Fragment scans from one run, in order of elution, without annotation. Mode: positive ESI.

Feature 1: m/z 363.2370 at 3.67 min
345.2232 ... 999 / 217.1413 ... 409 / 203.1250 ... 399 / 195.0968 ... 305 / 193.1151 ... 217
193.0853 ... 202 / 167.0680 ... 300 / 164.0788 ... 477 / 163.0753 ... 477 / 143.1043 ... 187
129.0919 ... 379 / 125.0931 ... 241 / 106.0352 ... 354 / 105.0350 ... 418

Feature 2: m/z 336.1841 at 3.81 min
336.1851 ... 999 / 334.2099 ... 362 / 317.1745 ... 210 / 303.1212 ... 195 / 277.1505 ... 195
183.0846 ... 195 / 175.1121 ... 239 / 171.1324 ... 188 / 167.0651 ... 195 / 158.0979 ... 188
151.1002 ... 195 / 133.1069 ... 239 / 119.0855 ... 188 / 113.0586 ... 195

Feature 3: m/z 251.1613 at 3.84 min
251.1608 ... 999 / 249.1428 ... 205 / 235.1706 ... 34 / 233.1470 ... 54 / 233.1111 ... 31
206.0870 ... 30 / 193.1215 ... 30 / 169.1173 ... 29 / 161.0939 ... 33 / 149.1366 ... 31
127.0081 ... 29 / 105.0329 ... 45 / 98.9823 ... 27 / 97.0632 ... 32

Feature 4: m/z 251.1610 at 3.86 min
251.1609 ... 999 / 249.1422 ... 345 / 233.1532 ... 111 / 217.0810 ... 85 / 210.1568 ... 88
209.1579 ... 88 / 207.1300 ... 81 / 190.0877 ... 85 / 183.0358 ... 85 / 175.1111 ... 78
155.1096 ... 85 / 136.0356 ... 85 / 120.0919 ... 94 / 114.0775 ... 85

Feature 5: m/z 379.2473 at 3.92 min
377.1908 ... 107 / 361.2487 ... 73 / 360.2440 ... 202 / 359.2410 ... 999 / 341.2241 ... 55
327.1263 ... 52 / 267.1915 ... 184 / 225.1269 ... 57 / 218.1469 ... 111 / 217.1416 ... 482
209.1135 ... 72 / 143.1057 ... 138 / 125.0953 ... 161 / 118.0752 ... 50

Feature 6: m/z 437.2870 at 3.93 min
437.2857 ... 999 / 435.2688 ... 235 / 435.2317 ... 424 / 403.2612 ... 93 / 401.2311 ... 101
400.2162 ... 85 / 365.2437 ... 83 / 307.1937 ... 83 / 162.1353 ... 70 / 161.1294 ... 70
153.1254 ... 75 / 147.1187 ... 72 / 128.0792 ... 80 / 109.1047 ... 78

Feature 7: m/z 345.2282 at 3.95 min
310.2068 ... 113 / 309.2047 ... 119 / 307.1900 ... 87 / 293.2093 ... 106 / 291.1944 ... 139
273.1808 ... 91 / 249.1870 ... 93 / 209.1129 ... 91 / 165.0878 ... 82 / 164.0767 ... 199
163.0745 ... 999 / 143.1050 ... 71 / 139.0763 ... 71 / 105.0325 ... 525

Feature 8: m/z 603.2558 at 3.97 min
377.2208 ... 44 / 366.1405 ... 225 / 365.1948 ... 44 / 365.1341 ... 999 / 262.1133 ... 57
261.1083 ... 274

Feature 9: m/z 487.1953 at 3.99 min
485.2311 ... 123 / 467.2223 ... 108 / 455.2704 ... 115 / 451.2639 ... 170 / 447.1579 ... 148
431.2540 ... 135 / 326.1469 ... 145 / 325.1429 ... 999 / 261.1081 ... 300 / 191.0676 ... 100
183.1016 ... 210 / 177.0542 ... 108 / 146.0381 ... 118 / 133.0631 ... 103

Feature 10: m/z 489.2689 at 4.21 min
472.2589 ... 336 / 471.2564 ... 999 / 453.2454 ... 773 / 435.2361 ... 376 / 355.1741 ... 283
301.1647 ... 222 / 295.1529 ... 235 / 284.1580 ... 243 / 283.1535 ... 736 / 265.1436 ... 481
227.1273 ... 934 / 209.1162 ... 287 / 117.0681 ... 255 / 111.0816 ... 206

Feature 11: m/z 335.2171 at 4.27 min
335.2183 ... 999 / 333.2010 ... 398 / 333.1670 ... 521 / 291.1308 ... 174 / 280.2004 ... 174
269.1399 ... 181 / 269.1105 ... 217 / 207.0874 ... 181 / 188.0650 ... 174 / 153.1290 ... 174
150.0623 ... 434 / 149.0585 ... 659 / 131.9076 ... 210 / 106.0365 ... 174

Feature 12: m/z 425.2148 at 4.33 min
425.2115 ... 999 / 423.2342 ... 200 / 409.2261 ... 91 / 407.2414 ... 89 / 391.2133 ... 81
389.2526 ... 89 / 379.1831 ... 96 / 375.2513 ... 84 / 374.2755 ... 104 / 261.1121 ... 107
237.1047 ... 94 / 229.1471 ... 89 / 217.0449 ... 81 / 205.0452 ... 99

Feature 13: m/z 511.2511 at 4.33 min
511.2521 ... 999 / 509.3102 ... 173 / 509.2769 ... 330 / 479.3381 ... 212 / 477.2921 ... 165
459.2750 ... 181 / 351.2146 ... 126 / 327.1825 ... 161 / 237.1001 ... 142 / 183.1027 ... 153
143.0846 ... 177 / 109.0638 ... 153 / 107.0846 ... 169 / 105.0338 ... 122

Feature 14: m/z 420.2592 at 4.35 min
418.2318 ... 119 / 403.2448 ... 122 / 387.2332 ... 179 / 386.2227 ... 331 / 385.2227 ... 999
369.2269 ... 126 / 245.1343 ... 265 / 230.1467 ... 142 / 229.1469 ... 142 / 228.1346 ... 258
227.1274 ... 344 / 215.1275 ... 202 / 213.1104 ... 149 / 189.1161 ... 159

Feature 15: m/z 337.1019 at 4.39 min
337.1032 ... 999 / 335.2523 ... 56 / 335.1808 ... 60 / 313.1155 ... 43 / 295.1097 ... 38
285.1809 ... 41 / 273.1830 ... 38 / 241.1134 ... 38 / 229.1444 ... 43 / 205.1179 ... 38
203.0645 ... 40 / 185.1292 ... 38 / 129.0892 ... 87 / 99.0417 ... 37

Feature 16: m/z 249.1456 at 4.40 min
249.1448 ... 999 / 247.1298 ... 234 / 229.1089 ... 75 / 223.0921 ... 72 / 220.1325 ... 75
212.1765 ... 75 / 201.0975 ... 72 / 157.0870 ... 72 / 151.0292 ... 69 / 137.0231 ... 69
135.0798 ... 78 / 113.0628 ... 69 / 107.0833 ... 75 / 105.0705 ... 75

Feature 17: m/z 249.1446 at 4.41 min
249.1449 ... 999 / 247.1291 ... 608 / 227.0620 ... 56 / 226.1171 ... 58 / 219.0925 ... 60
207.1961 ... 65 / 202.1020 ... 63 / 195.0733 ... 63 / 191.1083 ... 132 / 187.0929 ... 56
151.0683 ... 56 / 135.0781 ... 76 / 125.1003 ... 60 / 121.0641 ... 121

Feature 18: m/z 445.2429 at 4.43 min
443.2380 ... 163 / 427.2296 ... 837 / 411.2626 ... 213 / 410.2231 ... 264 / 409.2514 ... 237
409.2226 ... 467 / 391.2441 ... 190 / 257.1383 ... 467 / 245.1355 ... 247 / 240.1288 ... 169
239.1264 ... 999 / 227.1269 ... 654 / 209.1150 ... 190 / 97.0653 ... 152

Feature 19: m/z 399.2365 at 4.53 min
399.2385 ... 999 / 397.2142 ... 166 / 381.1855 ... 131 / 379.2555 ... 208 / 365.2259 ... 150
363.2423 ... 120 / 361.2385 ... 193 / 332.1328 ... 108 / 270.2010 ... 108 / 227.1282 ... 262
211.1327 ... 170 / 195.0942 ... 147 / 193.1203 ... 139 / 116.0589 ... 108

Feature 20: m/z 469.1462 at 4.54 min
469.1454 ... 999 / 467.2542 ... 93 / 466.2502 ... 62 / 437.2825 ... 43 / 435.2651 ... 52
433.2552 ... 54 / 341.2013 ... 48 / 313.1439 ... 44 / 309.1962 ... 43 / 267.1582 ... 75
261.1083 ... 101 / 248.1378 ... 34 / 197.1364 ... 37 / 119.0833 ... 51

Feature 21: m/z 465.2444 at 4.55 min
465.2441 ... 999 / 463.2578 ... 220 / 449.2424 ... 99 / 434.2508 ... 137 / 431.2293 ... 96
429.2420 ... 89 / 415.2604 ... 89 / 411.2316 ... 89 / 289.1701 ... 105 / 149.0598 ... 118
149.0252 ... 96 / 141.0596 ... 89 / 133.0679 ... 102 / 131.0824 ... 144

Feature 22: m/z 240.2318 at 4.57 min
240.2309 ... 999 / 223.1724 ... 59 / 222.0571 ... 65 / 221.1485 ... 149 / 209.0836 ... 65
207.1362 ... 85 / 163.0749 ... 724 / 149.1175 ... 67 / 142.0819 ... 59 / 121.1052 ... 63
111.0782 ... 59 / 106.0377 ... 108 / 105.0327 ... 400 / 100.1211 ... 59

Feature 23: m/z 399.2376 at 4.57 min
399.2370 ... 999 / 383.7001 ... 109 / 365.2325 ... 201 / 363.2206 ... 145 / 330.2190 ... 113
326.1564 ... 109 / 261.1842 ... 133 / 228.1252 ... 189 / 227.1242 ... 403 / 171.1006 ... 125
155.1058 ... 121 / 149.1345 ... 113 / 107.0875 ... 113 / 105.0703 ... 113

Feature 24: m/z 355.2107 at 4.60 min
353.2235 ... 254 / 338.2067 ... 89 / 337.1944 ... 96 / 319.2182 ... 96 / 301.1688 ... 91
295.2261 ... 84 / 237.1447 ... 134 / 215.1330 ... 93 / 189.1123 ... 84 / 171.1004 ... 225
168.1090 ... 141 / 167.1057 ... 999 / 121.0987 ... 98 / 107.0854 ... 379

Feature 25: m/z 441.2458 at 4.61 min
441.2441 ... 138 / 439.2288 ... 999 / 403.2512 ... 81 / 320.2411 ... 57 / 287.0644 ... 51
285.1106 ... 55 / 237.1110 ... 112 / 209.0519 ... 51 / 208.0986 ... 51 / 195.1012 ... 53
193.1234 ... 55 / 167.1095 ... 67 / 153.0970 ... 67 / 109.0654 ... 51

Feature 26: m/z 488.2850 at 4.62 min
455.2567 ... 207 / 454.2458 ... 443 / 453.2463 ... 894 / 451.3049 ... 187 / 293.1717 ... 252
283.1535 ... 524 / 261.1090 ... 146 / 245.1377 ... 849 / 227.1273 ... 999 / 209.1179 ... 150
163.1094 ... 191 / 145.1009 ... 276 / 135.1160 ... 175 / 111.0836 ... 162

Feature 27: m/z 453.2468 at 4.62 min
453.2458 ... 999 / 451.2639 ... 404 / 451.2018 ... 110 / 433.2557 ... 120 / 418.2559 ... 100
417.2317 ... 142 / 399.2360 ... 123 / 339.2286 ... 110 / 277.1440 ... 94 / 261.1102 ... 107
227.1276 ... 291 / 205.1199 ... 126 / 149.0883 ... 94 / 135.1161 ... 123

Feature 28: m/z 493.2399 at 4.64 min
493.2412 ... 999 / 491.3017 ... 266 / 491.2667 ... 190 / 473.2747 ... 325 / 402.2179 ... 142
401.2181 ... 432 / 395.2203 ... 149 / 274.1696 ... 211 / 273.1694 ... 678 / 202.1107 ... 169
201.1111 ... 408 / 125.0966 ... 145 / 101.0623 ... 200 / 97.0634 ... 162

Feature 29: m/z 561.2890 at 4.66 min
559.3213 ... 916 / 543.2797 ... 999 / 526.2670 ... 649 / 525.2681 ... 849 / 507.3648 ... 641
506.3590 ... 474 / 402.2178 ... 391 / 401.2107 ... 600 / 387.2043 ... 708 / 373.1853 ... 657
217.1409 ... 591 / 199.0953 ... 550 / 125.0942 ... 383 / 109.0695 ... 408

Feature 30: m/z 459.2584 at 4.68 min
442.2472 ... 175 / 441.2456 ... 673 / 424.2393 ... 145 / 423.2340 ... 501 / 295.1928 ... 169
271.1521 ... 277 / 254.1482 ... 184 / 253.1417 ... 999 / 245.1355 ... 277 / 228.1279 ... 286
227.1262 ... 630 / 133.1027 ... 163 / 125.0932 ... 184 / 109.1016 ... 132

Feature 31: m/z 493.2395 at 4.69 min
493.2401 ... 999 / 491.2929 ... 43 / 491.2601 ... 21 / 475.3031 ... 20 / 392.2368 ... 19
305.1810 ... 28 / 262.1058 ... 22 / 255.1709 ... 19 / 233.1085 ... 21 / 223.1309 ... 18
209.1537 ... 19 / 209.1152 ... 29 / 183.1395 ... 19 / 137.0930 ... 19

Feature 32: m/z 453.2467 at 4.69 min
453.2451 ... 999 / 451.2274 ... 88 / 415.2396 ... 50 / 359.2525 ... 42 / 228.1339 ... 44
227.1273 ... 102 / 211.1383 ... 50 / 209.1228 ... 42 / 195.0707 ... 49 / 171.1000 ... 38
163.1099 ... 50 / 145.1098 ... 37 / 131.0847 ... 95 / 105.0699 ... 59

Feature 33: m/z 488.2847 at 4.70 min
455.2532 ... 100 / 454.2514 ... 452 / 453.2451 ... 999 / 284.1588 ... 97 / 283.1518 ... 245
246.1405 ... 83 / 245.1362 ... 388 / 228.1302 ... 244 / 227.1280 ... 831 / 209.1143 ... 143
172.1066 ... 87 / 135.1143 ... 128 / 125.0951 ... 81 / 121.0998 ... 108

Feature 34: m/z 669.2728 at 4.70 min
669.2697 ... 999 / 667.3688 ... 166 / 667.3282 ... 156 / 489.2783 ... 86 / 366.1384 ... 93
316.2789 ... 78 / 288.2808 ... 156 / 283.1670 ... 80 / 251.1637 ... 109 / 220.1504 ... 109
169.0999 ... 176 / 143.0837 ... 101 / 141.0706 ... 93 / 129.0667 ... 109

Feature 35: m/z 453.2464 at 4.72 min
453.2445 ... 999 / 451.2654 ... 306 / 451.2277 ... 181 / 435.2713 ... 96 / 435.2617 ... 85
277.1836 ... 77 / 249.1002 ... 77 / 228.1239 ... 72 / 227.1760 ... 82 / 227.1276 ... 109
223.1457 ... 74 / 207.1361 ... 112 / 132.0744 ... 72 / 109.0986 ... 80

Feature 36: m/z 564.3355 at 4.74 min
562.3381 ... 494 / 561.3414 ... 677 / 529.2992 ... 999 / 528.3663 ... 355 / 527.3223 ... 376
415.2305 ... 623 / 387.2367 ... 441 / 363.2150 ... 387 / 359.2003 ... 881 / 341.1928 ... 376
337.1033 ... 559 / 261.1024 ... 365 / 228.1329 ... 763 / 227.1312 ... 581

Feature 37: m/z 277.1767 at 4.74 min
277.1760 ... 999 / 275.2540 ... 53 / 275.1696 ... 86 / 257.2456 ... 135 / 255.0247 ... 53
251.1660 ... 55 / 241.1538 ... 53 / 171.1246 ... 53 / 149.0567 ... 49 / 148.0777 ... 55
131.0824 ... 62 / 119.0877 ... 91 / 113.0946 ... 51 / 113.0586 ... 51

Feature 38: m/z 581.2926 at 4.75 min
581.2916 ... 999 / 579.3515 ... 695 / 578.3407 ... 184 / 578.2398 ... 120 / 567.2795 ... 136
565.3056 ... 124 / 564.3123 ... 128 / 527.3721 ... 140 / 521.3148 ... 116 / 365.2233 ... 144
267.1570 ... 188 / 235.1302 ... 152 / 193.1180 ... 148 / 145.0045 ... 112

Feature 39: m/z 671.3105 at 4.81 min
669.3904 ... 261 / 669.3427 ... 231 / 669.2746 ... 999 / 650.3124 ... 224 / 633.3457 ... 283
449.2474 ... 276 / 415.2268 ... 268 / 413.2091 ... 313 / 289.2907 ... 224 / 288.2899 ... 253
279.1600 ... 239 / 273.1531 ... 231 / 163.0735 ... 455 / 135.0855 ... 253

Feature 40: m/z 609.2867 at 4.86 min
609.2883 ... 999 / 607.3353 ... 109 / 607.2935 ... 169 / 607.2589 ... 83 / 594.3450 ... 67
439.2078 ... 69 / 387.2281 ... 67 / 370.2178 ... 71 / 291.1928 ... 67 / 267.1543 ... 83
227.0517 ... 89 / 210.0795 ... 85 / 125.0955 ... 73 / 99.0452 ... 95

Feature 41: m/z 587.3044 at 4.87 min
585.3576 ... 146 / 571.3481 ... 169 / 571.2950 ... 181 / 570.2938 ... 251 / 569.2947 ... 999
414.2173 ... 153 / 413.2158 ... 197 / 401.2139 ... 251 / 399.1974 ... 337 / 383.2048 ... 325
261.1040 ... 150 / 227.1309 ... 200 / 213.1117 ... 321 / 111.0817 ... 220

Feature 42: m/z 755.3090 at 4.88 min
755.3065 ... 999 / 751.4493 ... 94 / 595.6078 ... 94 / 365.1353 ... 188 / 330.2155 ... 134
292.1259 ... 111 / 262.1508 ... 97 / 225.1178 ... 114 / 201.1569 ... 158 / 181.0807 ... 94
167.0822 ... 127 / 141.0914 ... 90 / 121.1031 ... 121 / 111.0824 ... 127

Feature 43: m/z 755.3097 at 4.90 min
755.3089 ... 999 / 753.3795 ... 164 / 697.4404 ... 114 / 568.3100 ... 114 / 441.2766 ... 117
405.2178 ... 117 / 305.1828 ... 110 / 254.1587 ... 174 / 209.1298 ... 160 / 207.1190 ... 139
195.1158 ... 171 / 143.1050 ... 135 / 143.0871 ... 107 / 117.0730 ... 110

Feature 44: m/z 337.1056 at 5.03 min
337.1034 ... 999 / 335.2646 ... 44 / 335.2182 ... 147 / 335.1773 ... 41 / 303.2356 ... 46
281.1098 ... 24 / 244.9942 ... 23 / 220.1311 ... 22 / 180.0701 ... 22 / 164.1084 ... 25
161.0942 ... 24 / 151.0933 ... 23 / 107.0845 ... 24 / 101.0602 ... 29

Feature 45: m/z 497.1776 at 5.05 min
497.1783 ... 999 / 495.3015 ... 38 / 481.3204 ... 26 / 481.2782 ... 37 / 463.3018 ... 27
445.2850 ... 29 / 381.0966 ... 32 / 329.1214 ... 26 / 321.1702 ... 25 / 307.1985 ... 28
261.1101 ... 58 / 253.1462 ... 32 / 175.1110 ... 40 / 91.0502 ... 41

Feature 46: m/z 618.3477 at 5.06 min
618.3558 ... 247 / 601.3259 ... 187 / 585.3116 ... 126 / 584.3083 ... 349 / 583.3091 ... 999
415.2296 ... 206 / 414.2168 ... 153 / 413.2177 ... 558 / 397.2182 ... 468 / 337.1023 ... 196
303.1182 ... 131 / 227.1257 ... 495 / 189.1089 ... 131 / 123.0816 ... 155

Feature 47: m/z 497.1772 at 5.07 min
497.1766 ... 999 / 495.3104 ... 56 / 494.2817 ... 48 / 479.2627 ... 58 / 477.3206 ... 56
463.3064 ... 51 / 461.3057 ... 54 / 427.2445 ... 68 / 381.0990 ... 66 / 267.1592 ... 58
261.1092 ... 106 / 253.1434 ... 104 / 209.1496 ... 56 / 189.0396 ... 48

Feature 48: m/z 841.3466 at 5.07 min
841.3472 ... 999 / 837.4327 ... 130 / 822.7834 ... 96 / 620.1691 ... 96 / 541.2370 ... 145
499.3515 ... 89 / 481.2202 ... 108 / 421.1945 ... 126 / 279.1745 ... 204 / 259.1224 ... 89
209.1203 ... 108 / 189.1107 ... 96 / 163.0735 ... 123 / 159.1183 ... 145

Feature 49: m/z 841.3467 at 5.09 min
841.3420 ... 999 / 839.4874 ... 118 / 838.4034 ... 140 / 837.3938 ... 191 / 824.4959 ... 102
662.3035 ... 124 / 601.2534 ... 105 / 495.3174 ... 102 / 481.2179 ... 102 / 213.1297 ... 131
176.1203 ... 96 / 125.0644 ... 102 / 117.0684 ... 188 / 109.0644 ... 96

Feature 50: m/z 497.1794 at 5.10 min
497.1760 ... 999 / 495.2905 ... 84 / 494.3193 ... 101 / 463.3082 ... 79 / 386.7009 ... 74
383.2331 ... 74 / 295.1896 ... 117 / 277.1844 ... 117 / 261.1092 ... 180 / 229.1492 ... 76
201.1626 ... 96 / 183.0999 ... 89 / 180.0949 ... 114 / 115.9199 ... 71

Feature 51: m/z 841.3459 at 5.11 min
841.3452 ... 999 / 839.4383 ... 139 / 839.3260 ... 136 / 613.2822 ... 104 / 421.1952 ... 214
417.2951 ... 81 / 365.1321 ... 84 / 325.2130 ... 78 / 311.1841 ... 90 / 267.0938 ... 124
221.1330 ... 101 / 135.0787 ... 75 / 121.1031 ... 90 / 117.0695 ... 130

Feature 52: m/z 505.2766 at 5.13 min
505.2772 ... 999 / 503.3036 ... 133 / 503.2613 ... 131 / 503.2138 ... 91 / 491.3045 ... 69
467.3075 ... 86 / 341.6899 ... 67 / 318.2093 ... 81 / 317.1723 ... 113 / 301.1765 ... 94
283.1569 ... 74 / 267.1657 ... 76 / 231.1789 ... 67 / 149.0980 ... 99

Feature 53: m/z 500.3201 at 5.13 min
498.1761 ... 143 / 497.1773 ... 622 / 463.2978 ... 266 / 445.2991 ... 143 / 296.1919 ... 184
295.1892 ... 999 / 278.1785 ... 131 / 277.1778 ... 188 / 261.1058 ... 254 / 183.1003 ... 201
155.1099 ... 180 / 153.0938 ... 123 / 147.1172 ... 176 / 139.1123 ... 176

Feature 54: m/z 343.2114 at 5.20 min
325.2015 ... 145 / 289.1861 ... 57 / 261.1379 ... 44 / 227.1162 ... 57 / 189.1126 ... 56
171.0996 ... 67 / 164.0782 ... 160 / 163.0755 ... 999 / 155.1021 ... 89 / 125.0958 ... 76
109.0613 ... 43 / 107.0443 ... 43 / 105.0315 ... 627

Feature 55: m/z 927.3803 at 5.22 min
927.3848 ... 999 / 925.5457 ... 122 / 925.4665 ... 88 / 923.0156 ... 242 / 787.3576 ... 93
507.2384 ... 127 / 323.1846 ... 95 / 247.1466 ... 120 / 207.1112 ... 81 / 143.0847 ... 95
131.0844 ... 98 / 129.0683 ... 183 / 119.0827 ... 100 / 105.0660 ... 154

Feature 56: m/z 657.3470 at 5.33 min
657.3500 ... 181 / 640.3295 ... 287 / 639.3342 ... 551 / 621.3213 ... 363 / 470.2444 ... 363
469.2414 ... 785 / 451.2310 ... 293 / 416.2365 ... 250 / 415.2317 ... 577 / 398.2123 ... 250
397.2220 ... 603 / 227.1280 ... 999 / 125.0952 ... 224 / 107.0857 ... 228

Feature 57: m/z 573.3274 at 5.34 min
557.3314 ... 386 / 555.3185 ... 396 / 539.3228 ... 203 / 415.2309 ... 231 / 397.2235 ... 224
385.2205 ... 330 / 369.2193 ... 228 / 338.1086 ... 210 / 337.1046 ... 999 / 261.1071 ... 890
227.1267 ... 533 / 213.1088 ... 196 / 125.0957 ... 294 / 107.0833 ... 200

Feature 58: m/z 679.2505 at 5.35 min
677.4203 ... 46 / 367.2453 ... 40 / 367.1395 ... 67 / 366.1387 ... 284 / 365.1894 ... 73
365.1353 ... 999 / 338.1089 ... 219 / 337.1027 ... 485 / 197.0108 ... 57 / 149.0942 ... 41

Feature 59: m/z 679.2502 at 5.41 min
367.1417 ... 101 / 366.1385 ... 248 / 365.2292 ... 54 / 365.1345 ... 999 / 338.1064 ... 114
337.1028 ... 685 / 225.1101 ... 55 / 135.1160 ... 43 / 121.1008 ... 48

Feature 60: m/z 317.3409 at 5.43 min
150.0618 ... 194 / 149.0591 ... 999 / 105.0331 ... 309

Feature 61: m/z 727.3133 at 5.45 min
727.3110 ... 999 / 675.4122 ... 87 / 614.9616 ... 67 / 607.2749 ... 85 / 412.2351 ... 115
411.2337 ... 294 / 345.1982 ... 71 / 175.1123 ... 69 / 143.0843 ... 91 / 142.0771 ... 77
141.0699 ... 113 / 129.0644 ... 79 / 117.0671 ... 91 / 105.0705 ... 87

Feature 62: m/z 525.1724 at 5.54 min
525.1734 ... 999 / 523.3146 ... 86 / 523.2812 ... 62 / 491.3125 ... 64 / 489.3726 ... 58
471.3510 ... 81 / 453.3400 ... 64 / 279.1901 ... 107 / 247.1620 ... 62 / 227.1253 ... 66
183.1350 ... 68 / 169.1230 ... 77 / 153.0873 ... 66 / 107.0857 ... 62

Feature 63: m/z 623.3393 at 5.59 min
623.3406 ... 999 / 621.3602 ... 120 / 620.3923 ... 144 / 569.3804 ... 75 / 435.2445 ... 89
381.2251 ... 63 / 366.1395 ... 73 / 365.1349 ... 160 / 337.1080 ... 65 / 307.1489 ... 63
262.1349 ... 61 / 227.1255 ... 114 / 165.0881 ... 57 / 123.0812 ... 93

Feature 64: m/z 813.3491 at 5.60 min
813.3542 ... 999 / 810.4752 ... 140 / 809.4364 ... 175 / 733.3544 ... 93 / 473.2896 ... 96
267.0862 ... 104 / 251.1777 ... 211 / 213.1307 ... 96 / 201.1316 ... 90 / 171.1104 ... 99
151.0746 ... 112 / 145.0980 ... 137 / 105.0694 ... 112 / 95.0836 ... 123

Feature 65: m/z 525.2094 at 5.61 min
525.2087 ... 999 / 523.3026 ... 61 / 509.3556 ... 48 / 489.3504 ... 54 / 479.2377 ... 52
471.3408 ... 64 / 409.2098 ... 50 / 397.1226 ... 50 / 319.2281 ... 72 / 255.1741 ... 48
211.0892 ... 84 / 209.1152 ... 47 / 130.0715 ... 47 / 105.0308 ... 111

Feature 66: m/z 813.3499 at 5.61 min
813.3467 ... 999 / 811.4557 ... 141 / 811.3386 ... 126 / 779.5028 ... 84 / 779.4084 ... 90
513.2445 ... 141 / 488.9089 ... 81 / 421.2538 ... 87 / 393.2100 ... 102 / 252.1841 ... 81
193.0848 ... 81 / 181.0973 ... 117 / 166.0738 ... 105 / 129.0690 ... 78

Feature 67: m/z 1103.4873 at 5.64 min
1103.4889 ... 999 / 1100.6522 ... 34 / 1100.4989 ... 37 / 1099.5221 ... 38 / 1099.4556 ... 89
1060.4224 ... 35 / 790.4145 ... 34 / 289.1803 ... 38 / 245.1312 ... 44 / 229.1550 ... 34
218.1138 ... 40 / 217.1107 ... 39 / 209.1094 ... 33 / 155.0718 ... 44

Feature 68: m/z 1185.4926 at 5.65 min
1185.4891 ... 999 / 1181.5349 ... 129 / 1125.4879 ... 126 / 1065.4598 ... 126 / 1006.4130 ... 227
1005.4274 ... 291 / 946.4097 ... 144 / 945.4087 ... 215 / 885.3832 ... 169 / 825.3646 ... 202
443.2585 ... 153 / 245.1264 ... 123 / 175.1164 ... 138 / 169.1005 ... 116

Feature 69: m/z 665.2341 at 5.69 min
663.3787 ... 82 / 663.3239 ... 77 / 647.4167 ... 74 / 463.2753 ... 84 / 421.2416 ... 82
366.1370 ... 72 / 365.1346 ... 166 / 351.1194 ... 999 / 338.1039 ... 171 / 337.1045 ... 491
320.2505 ... 154 / 319.1854 ... 94 / 227.1239 ... 109 / 216.1218 ... 84

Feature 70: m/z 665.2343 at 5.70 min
663.3821 ... 106 / 663.3422 ... 72 / 647.3840 ... 92 / 365.1330 ... 99 / 353.1216 ... 94
352.1259 ... 230 / 351.1186 ... 999 / 338.1035 ... 188 / 337.1049 ... 932 / 291.1919 ... 79
223.0449 ... 77 / 207.1238 ... 67 / 181.1235 ... 67 / 164.0755 ... 94

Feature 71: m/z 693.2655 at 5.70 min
691.3997 ... 121 / 677.3955 ... 92 / 673.4216 ... 82 / 657.4605 ... 80 / 521.3539 ... 92
366.1389 ... 319 / 365.1349 ... 999 / 353.1298 ... 80 / 352.1191 ... 348 / 351.1177 ... 735
337.1053 ... 77 / 199.0777 ... 111 / 129.0668 ... 92 / 123.1155 ... 80

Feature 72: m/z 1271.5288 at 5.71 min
1271.5262 ... 999 / 1267.5750 ... 94 / 1266.5387 ... 87 / 1212.5063 ... 109 / 1211.5087 ... 280
1153.4977 ... 101 / 1152.4894 ... 101 / 1151.4956 ... 185 / 1092.4708 ... 114 / 1091.4607 ... 151
1031.4535 ... 176 / 971.4255 ... 84 / 671.3209 ... 101 / 410.2623 ... 96

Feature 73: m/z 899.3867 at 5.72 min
899.3883 ... 999 / 897.4846 ... 98 / 818.3896 ... 91 / 635.3371 ... 84 / 539.2629 ... 98
479.2390 ... 91 / 295.2024 ... 86 / 277.1966 ... 192 / 235.1432 ... 89 / 209.1229 ... 84
203.1058 ... 96 / 141.0701 ... 98 / 117.0704 ... 89 / 107.0854 ... 170

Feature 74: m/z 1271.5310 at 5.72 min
1271.5244 ... 999 / 1268.5746 ... 186 / 1212.5194 ... 111 / 1211.5168 ... 235 / 1152.4863 ... 164
1151.4817 ... 197 / 1092.4618 ... 91 / 1091.4658 ... 179 / 1031.4437 ... 91 / 911.4161 ... 162
851.3915 ... 111 / 791.3456 ... 97 / 193.1050 ... 84 / 147.0779 ... 89

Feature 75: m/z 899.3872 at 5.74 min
899.3902 ... 999 / 897.4836 ... 134 / 861.5684 ... 146 / 659.3049 ... 174 / 599.2766 ... 162
337.2137 ... 205 / 277.1917 ... 130 / 229.1207 ... 146 / 197.1365 ... 130 / 151.0733 ... 146
145.1024 ... 142 / 129.0684 ... 166 / 119.0860 ... 138 / 107.0854 ... 221

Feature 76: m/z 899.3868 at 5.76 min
899.3891 ... 999 / 897.4082 ... 112 / 819.3975 ... 98 / 818.3843 ... 95 / 779.3672 ... 92
659.2938 ... 100 / 578.8475 ... 92 / 479.2373 ... 106 / 337.2124 ... 109 / 277.2024 ... 95
180.0922 ... 95 / 157.0989 ... 109 / 133.0964 ... 115 / 117.0696 ... 225

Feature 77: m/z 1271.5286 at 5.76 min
1271.5306 ... 999 / 1268.5674 ... 147 / 1211.5089 ... 230 / 1152.4843 ... 178 / 1151.4957 ... 452
1091.4651 ... 254 / 1031.4609 ... 163 / 911.4171 ... 135 / 852.3782 ... 210 / 589.3277 ... 222
583.2708 ... 139 / 370.2292 ... 147 / 277.1541 ... 135 / 145.1075 ... 123

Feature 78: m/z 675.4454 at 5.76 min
675.4389 ... 162 / 673.4233 ... 136 / 655.4177 ... 159 / 653.4041 ... 120 / 483.2504 ... 114
366.1377 ... 298 / 365.1337 ... 999 / 343.1538 ... 235 / 337.1020 ... 805 / 335.2176 ... 114
333.2036 ... 250 / 163.0742 ... 257 / 143.1052 ... 181 / 109.1001 ... 159

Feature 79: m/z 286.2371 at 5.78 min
271.2247 ... 138 / 269.2093 ... 102 / 253.2149 ... 98 / 253.1425 ... 63 / 251.1991 ... 174
235.2044 ... 95 / 217.1937 ... 70 / 164.0770 ... 244 / 163.0745 ... 999 / 161.1284 ... 70
141.1286 ... 63 / 107.0395 ... 70 / 106.0352 ... 103 / 105.0328 ... 573

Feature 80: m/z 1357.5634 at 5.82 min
1357.5647 ... 999 / 1354.6208 ... 104 / 1353.6423 ... 132 / 1298.5623 ... 243 / 1297.5547 ... 279
1239.5327 ... 137 / 1238.5259 ... 160 / 1237.5287 ... 264 / 1178.5125 ... 99 / 1177.5063 ... 177
1057.4626 ... 114 / 253.1519 ... 107 / 181.1021 ... 89 / 104.1097 ... 81

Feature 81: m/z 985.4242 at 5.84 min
985.4242 ... 999 / 982.5830 ... 119 / 981.4604 ... 104 / 904.4310 ... 144 / 865.3810 ... 168
685.3018 ... 122 / 671.4447 ... 168 / 565.2599 ... 122 / 523.3178 ... 150 / 423.2438 ... 104
363.2324 ... 168 / 207.1181 ... 104 / 205.0983 ... 147 / 117.0687 ... 119

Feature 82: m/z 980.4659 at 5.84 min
980.4749 ... 999 / 904.4202 ... 603 / 903.4185 ... 583 / 672.4457 ... 356 / 671.4491 ... 336
657.6339 ... 317 / 543.2936 ... 356 / 445.2293 ... 346 / 363.2269 ... 673 / 303.2118 ... 475
237.1448 ... 346 / 170.1068 ... 366 / 141.0683 ... 603 / 117.0691 ... 574

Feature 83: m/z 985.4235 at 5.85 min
985.4250 ... 999 / 981.4564 ... 102 / 806.3704 ... 102 / 685.3107 ... 159 / 673.4498 ... 102
671.4442 ... 245 / 565.2723 ... 121 / 363.2314 ... 118 / 303.2102 ... 124 / 293.1089 ... 105
225.1640 ... 116 / 147.1190 ... 137 / 143.0887 ... 94 / 133.0984 ... 100

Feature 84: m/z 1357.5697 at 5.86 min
1357.5685 ... 999 / 1354.6079 ... 139 / 1353.6211 ... 214 / 1298.5419 ... 258 / 1297.5491 ... 392
1239.5953 ... 127 / 1238.5325 ... 151 / 1237.5283 ... 353 / 1178.5165 ... 182 / 1177.5079 ... 170
1118.4963 ... 182 / 1057.4677 ... 127 / 269.1534 ... 147 / 234.1328 ... 155

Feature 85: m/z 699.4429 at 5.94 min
699.4453 ... 999 / 697.3949 ... 67 / 696.4276 ... 47 / 683.4019 ... 44 / 681.4316 ... 56
665.3823 ... 46 / 511.3346 ... 71 / 360.1824 ... 43 / 343.1532 ... 197 / 333.1992 ... 43
167.1062 ... 50 / 164.0770 ... 47 / 163.0750 ... 106 / 105.0335 ... 111

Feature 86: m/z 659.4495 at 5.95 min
656.4394 ... 181 / 642.4435 ... 299 / 641.4408 ... 508 / 625.4329 ... 205 / 624.4299 ... 397
623.4279 ... 999 / 453.3335 ... 171 / 366.1395 ... 178 / 365.1343 ... 289 / 319.2408 ... 191
318.2381 ... 554 / 249.1255 ... 185 / 173.0946 ... 191 / 125.0990 ... 178

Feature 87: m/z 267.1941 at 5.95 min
267.1942 ... 999 / 265.1045 ... 82 / 249.1830 ... 147 / 249.1459 ... 125 / 207.2192 ... 100
183.0793 ... 115 / 177.1261 ... 90 / 167.1069 ... 265 / 135.0846 ... 86 / 123.1154 ... 82
123.0471 ... 82 / 120.0508 ... 82 / 111.0384 ... 97 / 97.0556 ... 82

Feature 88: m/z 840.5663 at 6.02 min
840.5667 ... 999 / 838.4491 ... 120 / 837.4465 ... 164 / 837.4042 ... 144 / 823.5336 ... 200
496.3281 ... 124 / 349.8789 ... 108 / 277.1045 ... 120 / 233.1869 ... 128 / 191.1103 ... 124
159.1121 ... 116 / 149.0942 ... 108 / 149.0157 ... 112 / 121.1001 ... 108

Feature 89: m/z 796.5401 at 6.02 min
796.5403 ... 999 / 793.5104 ... 40 / 780.5135 ... 102 / 761.4275 ... 40 / 670.8539 ... 39
479.2616 ... 39 / 451.2643 ... 38 / 321.1351 ... 36 / 318.1529 ... 36 / 309.1930 ... 58
239.1238 ... 51 / 233.1863 ... 107 / 193.1181 ... 36 / 189.1185 ... 36

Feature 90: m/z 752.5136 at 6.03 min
752.5164 ... 999 / 750.4691 ... 66 / 750.4078 ... 150 / 749.4510 ... 78 / 749.4048 ... 100
736.5013 ... 69 / 735.4813 ... 140 / 526.9070 ... 74 / 525.3155 ... 74 / 409.2492 ... 76
365.1265 ... 88 / 233.1883 ... 154 / 123.0802 ... 107 / 107.0821 ... 88

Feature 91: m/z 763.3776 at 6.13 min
423.2381 ... 59 / 422.2371 ... 169 / 421.2323 ... 999 / 365.1345 ... 130 / 321.1443 ... 75
221.0504 ... 55 / 163.0732 ... 55

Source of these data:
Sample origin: Homo sapiens
MS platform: maXis
Study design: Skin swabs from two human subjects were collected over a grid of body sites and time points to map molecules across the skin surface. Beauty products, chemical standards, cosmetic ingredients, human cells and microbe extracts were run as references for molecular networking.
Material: skin swab
Project: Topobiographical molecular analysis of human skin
